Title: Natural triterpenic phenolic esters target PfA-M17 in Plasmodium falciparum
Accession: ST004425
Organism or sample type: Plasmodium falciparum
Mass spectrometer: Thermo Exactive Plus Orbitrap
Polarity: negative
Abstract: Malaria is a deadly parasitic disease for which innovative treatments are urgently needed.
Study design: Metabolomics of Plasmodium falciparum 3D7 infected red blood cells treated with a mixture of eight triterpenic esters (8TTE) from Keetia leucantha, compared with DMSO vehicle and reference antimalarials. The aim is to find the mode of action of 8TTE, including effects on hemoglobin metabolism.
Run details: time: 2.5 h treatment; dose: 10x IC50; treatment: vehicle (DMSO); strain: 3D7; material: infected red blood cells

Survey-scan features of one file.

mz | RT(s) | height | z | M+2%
396.274 | 1124 | 4.5e5 | - | -
283.202 | 1124 | 4.3e5 | - | -
383.290 | 1125 | 3.0e6 | 1 | -
613.404 | 1125 | 2.6e6 | 1 | -
575.368 | 1125 | 2.2e6 | 1 | -
554.378 | 1125 | 1.8e6 | 1 | -
579.399 | 1125 | 1.2e6 | 1 | -
358.203 | 1125 | 1.2e6 | 1 | -
538.384 | 1125 | 1.2e6 | 1 | -
305.172 | 1125 | 1.2e6 | - | -
310.165 | 1125 | 8.4e5 | - | -
483.415 | 1125 | 7.6e5 | - | -
401.213 | 1125 | 6.8e5 | - | -
565.383 | 1125 | 6.4e5 | - | -
440.300 | 1125 | 6.3e5 | - | -
551.368 | 1125 | 6.2e5 | - | -
592.394 | 1125 | 5.9e5 | - | -
398.253 | 1125 | 5.2e5 | - | -
555.363 | 1125 | 4.8e5 | - | -
567.363 | 1125 | 4.5e5 | - | -
317.195 | 1125 | 4.1e5 | - | -
301.212 | 1125 | 2.8e6 | 1 | -
402.209 | 1125 | 1.3e6 | 1 | -
441.332 | 1126 | 2.0e6 | 1 | -
411.321 | 1126 | 6.2e5 | - | -
571.394 | 1126 | 4.6e5 | - | -
282.170 | 1126 | 3.5e6 | 1 | -
596.426 | 1126 | 1.5e6 | 1 | -
442.316 | 1126 | 1.2e6 | 1 | -
595.394 | 1126 | 1.0e6 | 1 | -
610.404 | 1126 | 1.0e6 | 1 | -
271.202 | 1126 | 9.7e5 | - | -
607.394 | 1126 | 8.1e5 | - | -
452.300 | 1126 | 7.8e5 | 1 | -
296.178 | 1126 | 7.3e5 | - | -
327.264 | 1126 | 4.3e5 | - | -
425.337 | 1127 | 3.2e6 | 1 | -
400.305 | 1127 | 8.9e5 | - | -
580.431 | 1127 | 6.3e5 | 1 | -
329.189 | 1127 | 6.1e5 | - | -
290.196 | 1127 | 6.0e5 | - | -
302.159 | 1127 | 3.7e5 | - | -
318.227 | 1128 | 7.2e5 | - | -
321.217 | 1128 | 4.9e5 | - | -
383.254 | 1128 | 3.3e6 | 1 | -
283.238 | 1128 | 1.1e6 | - | -
279.159 | 1128 | 5.1e5 | - | -
319.214 | 1128 | 5.0e5 | - | -
626.399 | 1128 | 3.9e5 | - | -
276.159 | 1128 | 3.7e5 | - | -
329.207 | 1129 | 1.7e6 | 1 | -
255.170 | 1129 | 7.9e5 | - | -
390.284 | 1129 | 4.7e5 | - | -
412.269 | 1129 | 3.8e5 | - | -
484.374 | 1130 | 5.4e5 | 1 | -
350.196 | 1130 | 3.8e5 | - | -
298.165 | 1130 | 3.5e6 | 1 | -
360.291 | 1130 | 1.1e6 | 1 | -
380.206 | 1131 | 7.4e5 | 1 | -
299.149 | 1131 | 6.8e5 | - | -
297.170 | 1132 | 1.5e6 | 1 | 36
281.186 | 1132 | 1.1e6 | 1 | -
317.207 | 1132 | 1.0e6 | - | -
358.241 | 1132 | 5.9e5 | - | -
583.431 | 1132 | 3.9e5 | - | -
293.186 | 1132 | 1.2e6 | 1 | -
458.311 | 1133 | 1.5e6 | 1 | -
254.211 | 1133 | 8.1e5 | - | -
342.191 | 1133 | 6.5e5 | - | -
601.441 | 1133 | 5.2e5 | - | -
538.420 | 1133 | 4.1e5 | - | -
496.374 | 1133 | 4.0e5 | - | -
543.363 | 1133 | 2.2e6 | 1 | -
613.404 | 1133 | 1.1e6 | - | -
482.358 | 1133 | 9.2e5 | 1 | -
599.425 | 1133 | 9.1e5 | 1 | -
393.347 | 1133 | 5.2e5 | - | -
601.477 | 1133 | 5.1e5 | - | -
340.284 | 1133 | 4.9e5 | - | -
617.436 | 1133 | 4.1e5 | - | -
327.228 | 1134 | 4.2e6 | 1 | -
267.207 | 1134 | 1.7e6 | 1 | -
352.188 | 1134 | 1.2e6 | 1 | 36
453.368 | 1134 | 8.9e5 | 1 | -
291.183 | 1134 | 8.8e5 | - | -
359.290 | 1134 | 7.0e5 | - | -
404.264 | 1134 | 6.2e5 | - | -
451.352 | 1134 | 2.2e6 | 1 | -
529.384 | 1134 | 4.2e5 | - | -
559.394 | 1135 | 3.8e6 | 1 | 7
543.399 | 1135 | 1.0e6 | 1 | -
410.289 | 1135 | 9.8e5 | 1 | -
551.405 | 1135 | 7.3e5 | - | -
304.212 | 1135 | 6.1e5 | - | -
299.185 | 1135 | 5.7e5 | - | -
585.483 | 1135 | 4.6e5 | - | -
345.190 | 1135 | 4.5e5 | - | -
470.394 | 1135 | 4.1e5 | - | -
308.259 | 1135 | 2.2e6 | 1 | -
498.389 | 1135 | 2.0e6 | 1 | -
495.342 | 1135 | 1.8e6 | 1 | -
627.420 | 1135 | 1.6e6 | 1 | -
469.326 | 1135 | 1.5e6 | 1 | -
565.383 | 1135 | 1.5e6 | 1 | -
541.384 | 1135 | 1.2e6 | 1 | -
489.353 | 1135 | 8.0e5 | 1 | -
309.181 | 1135 | 4.0e5 | - | -
310.190 | 1135 | 3.7e5 | - | -
304.167 | 1136 | 1.6e6 | 1 | 34
525.389 | 1136 | 1.2e6 | 1 | -
540.400 | 1136 | 8.8e5 | 1 | -
527.404 | 1136 | 7.8e5 | - | -
551.368 | 1136 | 6.8e5 | - | -
348.199 | 1136 | 6.8e5 | - | -
611.425 | 1136 | 5.8e5 | - | -
337.207 | 1136 | 4.4e5 | - | -
347.203 | 1136 | 3.8e5 | - | -
581.451 | 1136 | 3.7e5 | - | -
338.269 | 1137 | 3.2e6 | 1 | -
542.415 | 1137 | 2.0e6 | 1 | -
581.378 | 1137 | 1.0e6 | - | -
250.216 | 1137 | 8.3e5 | - | -
609.409 | 1137 | 7.7e5 | - | -
595.431 | 1137 | 5.4e5 | - | -
278.152 | 1137 | 4.9e5 | - | -
569.378 | 1137 | 4.4e5 | - | -
607.467 | 1137 | 4.1e5 | - | -
372.218 | 1137 | 3.5e6 | 1 | -
539.368 | 1137 | 1.6e6 | 1 | -
335.209 | 1137 | 1.2e6 | - | -
537.352 | 1137 | 1.2e6 | 1 | -
593.415 | 1137 | 9.7e5 | 1 | -
557.378 | 1137 | 8.7e5 | 1 | -
346.177 | 1137 | 8.3e5 | - | -
607.394 | 1137 | 7.8e5 | 1 | -
371.222 | 1137 | 7.8e5 | - | -
608.426 | 1137 | 6.9e5 | 1 | -
379.295 | 1137 | 6.7e5 | - | -
555.363 | 1137 | 5.0e5 | - | -
555.472 | 1137 | 4.2e5 | - | -
283.210 | 1138 | 2.2e6 | - | -
566.415 | 1138 | 1.6e6 | 1 | -
368.315 | 1138 | 1.5e6 | 1 | -
610.441 | 1138 | 1.3e6 | 1 | -
582.482 | 1138 | 1.2e6 | 1 | -
650.509 | 1138 | 1.2e6 | 1 | -
416.225 | 1138 | 6.4e5 | - | -
267.134 | 1138 | 4.5e5 | - | -
594.446 | 1138 | 4.2e5 | - | -
354.191 | 1138 | 3.9e5 | - | -
334.249 | 1138 | 1.5e6 | 1 | 25
335.196 | 1138 | 5.6e5 | - | -
645.457 | 1138 | 4.0e5 | - | -
577.431 | 1138 | 3.8e5 | - | -
329.243 | 1139 | 2.6e6 | 1 | -
384.238 | 1139 | 2.4e6 | 1 | -
267.170 | 1139 | 5.7e5 | - | -
389.243 | 1139 | 8.1e5 | 1 | -
459.342 | 1139 | 4.9e5 | - | -
526.420 | 1139 | 4.2e5 | - | -
283.238 | 1140 | 9.7e5 | - | -
375.277 | 1140 | 9.2e5 | - | -
319.214 | 1140 | 6.4e5 | - | -
427.352 | 1140 | 5.7e5 | - | -
481.399 | 1140 | 5.2e5 | - | -
566.451 | 1140 | 5.0e5 | - | -
598.441 | 1140 | 4.2e5 | - | -
499.374 | 1140 | 4.0e5 | - | -
281.222 | 1141 | 2.9e6 | 1 | -
367.295 | 1141 | 2.3e6 | 1 | -
415.280 | 1141 | 1.2e6 | 1 | -
409.305 | 1141 | 1.0e6 | 1 | -
324.180 | 1141 | 8.5e5 | - | -
353.316 | 1141 | 5.2e5 | - | -
311.186 | 1141 | 5.2e5 | - | -
381.274 | 1141 | 2.0e6 | 1 | -
357.274 | 1141 | 1.7e6 | 1 | -
342.208 | 1141 | 4.8e5 | - | -
344.206 | 1142 | 7.9e5 | - | -
568.503 | 1142 | 6.6e5 | 1 | -
612.529 | 1142 | 5.5e5 | - | -
652.597 | 1142 | 4.0e5 | - | -
343.211 | 1142 | 3.8e5 | - | -
295.154 | 1142 | 3.6e5 | - | -
374.307 | 1142 | 3.1e6 | 1 | -
401.337 | 1142 | 2.1e6 | 1 | -
332.243 | 1142 | 2.1e6 | 1 | -
313.164 | 1142 | 2.1e6 | 1 | -
346.258 | 1142 | 1.8e6 | 1 | -
315.191 | 1142 | 8.1e5 | - | -
373.310 | 1142 | 6.5e5 | - | -
581.488 | 1142 | 6.0e5 | - | -
554.415 | 1142 | 5.0e5 | - | -
593.488 | 1142 | 4.3e5 | - | -
380.206 | 1143 | 1.4e6 | - | -
386.326 | 1143 | 9.3e5 | 1 | -
327.264 | 1143 | 4.5e5 | - | -
273.170 | 1143 | 7.0e5 | - | -
251.212 | 1143 | 4.2e5 | - | -
294.170 | 1144 | 2.3e6 | 1 | -
